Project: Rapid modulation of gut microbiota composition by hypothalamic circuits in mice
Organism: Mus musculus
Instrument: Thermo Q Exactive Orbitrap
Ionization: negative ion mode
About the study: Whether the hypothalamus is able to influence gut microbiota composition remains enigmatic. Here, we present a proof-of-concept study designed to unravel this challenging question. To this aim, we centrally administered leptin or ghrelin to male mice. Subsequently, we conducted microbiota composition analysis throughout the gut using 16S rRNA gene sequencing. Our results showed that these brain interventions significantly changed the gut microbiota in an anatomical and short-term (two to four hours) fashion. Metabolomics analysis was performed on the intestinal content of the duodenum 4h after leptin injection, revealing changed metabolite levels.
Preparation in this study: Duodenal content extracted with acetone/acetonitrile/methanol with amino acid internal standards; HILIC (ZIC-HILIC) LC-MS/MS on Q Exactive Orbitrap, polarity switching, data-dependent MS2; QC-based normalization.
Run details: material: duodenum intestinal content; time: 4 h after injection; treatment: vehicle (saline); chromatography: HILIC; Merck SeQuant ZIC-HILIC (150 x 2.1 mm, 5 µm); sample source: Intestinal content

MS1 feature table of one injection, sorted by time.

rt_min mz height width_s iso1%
14.27 91.013 1.9e5 32 -
14.27 160.843 1.8e5 29 -
14.27 187.862 1.8e5 29 -
14.27 180.974 1.6e5 51 -
14.27 119.948 1.4e5 32 -
14.27 169.052 1.2e5 58 -
14.27 189.859 9.9e4 32 -
14.27 217.992 8.4e4 42 -
14.27 174.003 8.4e4 45 -
14.27 368.194 8.2e4 16 -
14.27 197.964 5.5e4 42 -
14.27 82.955 5.1e4 51 -
14.27 162.941 4.0e4 22 -
14.27 148.971 3.9e4 29 -
14.27 190.019 3.3e4 29 -
14.27 178.978 3.1e4 42 -
14.27 255.233 2.7e4 26 -
14.32 140.987 3.8e5 61 -
14.32 235.954 2.3e5 42 -
14.32 112.939 2.2e5 13 -
14.32 102.958 1.0e5 45 -
14.32 289.115 7.0e4 22 -
14.32 180.901 4.3e4 42 -
14.32 91.032 4.0e4 29 -
14.38 338.183 3.0e5 16 -
14.38 275.099 7.2e4 13 -
14.38 126.021 6.1e4 250 -
14.38 340.142 5.2e4 13 -
14.38 82.947 4.9e4 22 -
14.38 137.047 4.3e4 48 -
14.38 233.931 4.1e4 55 -
14.38 283.264 2.9e4 29 -
14.43 267.146 3.2e5 13 -
14.43 346.137 2.8e5 13 -
14.43 182.998 1.2e5 54 -
14.43 164.949 4.2e4 32 -
14.43 118.905 3.9e4 51 -
14.43 439.231 3.3e4 16 -
14.48 285.103 2.8e5 13 -
14.48 164.029 2.8e4 19 -
14.54 245.054 3.1e5 35 -
14.54 305.110 1.4e5 13 -
14.54 280.035 8.8e4 29 -
14.54 255.010 8.1e4 32 -
14.54 78.958 6.6e4 19 -
14.54 133.020 6.5e4 22 -
14.54 120.014 4.1e4 29 -
14.59 90.981 3.8e5 71 -
14.59 274.070 2.1e5 19 -
14.59 78.959 1.1e5 16 -
14.59 272.090 8.5e4 19 -
14.59 220.033 8.1e4 29 -
14.59 88.005 4.3e4 26 -
14.59 214.049 3.3e4 35 -
14.59 163.041 2.7e4 112 -
14.64 594.197 3.1e5 16 -
14.64 182.986 2.8e5 22 -
14.64 122.987 2.1e5 19 -
14.64 229.062 1.5e5 16 -
14.64 168.037 5.6e4 19 -
14.64 662.185 5.1e4 13 -
14.70 218.036 2.3e5 32 -
14.70 479.118 9.8e4 26 -
14.70 317.010 9.5e4 22 -
14.70 472.252 6.9e4 19 -
14.70 428.121 6.3e4 26 -
14.70 401.102 5.2e4 19 -
14.70 227.141 4.5e4 38 -
14.75 148.045 1.6e5 29 -
14.80 267.146 4.1e5 13 -
14.80 68.996 2.9e5 26 -
14.80 296.052 2.1e5 32 -
14.80 296.982 7.1e4 58 -
14.80 310.932 5.5e4 42 -
14.80 313.042 5.2e4 13 -
14.80 274.023 3.7e4 32 -
14.86 253.131 2.6e5 13 -
14.86 320.173 8.1e4 22 -
14.86 162.057 4.4e4 112 -
14.86 184.073 3.4e4 38 -
14.91 146.967 5.6e5 16 -
14.91 354.178 1.7e5 13 -
14.91 577.222 1.0e5 13 -
14.91 188.934 3.0e4 29 -
14.91 196.055 2.6e4 13 -
14.96 372.226 1.6e5 13 -
14.96 616.332 6.0e4 13 -
14.96 103.005 5.7e4 51 -
14.96 233.930 5.3e4 35 -
14.96 135.052 5.1e4 157 -
14.96 73.971 4.5e4 70 -
14.96 115.016 3.9e4 106 -
14.96 185.057 3.1e4 83 -
15.02 90.981 4.3e5 41 -
15.02 232.932 1.7e5 35 -
15.02 455.226 1.3e5 13 -
15.02 72.993 6.4e4 93 -
15.02 348.014 6.2e4 29 -
15.02 450.286 3.4e4 29 -
15.02 281.249 2.3e4 22 -
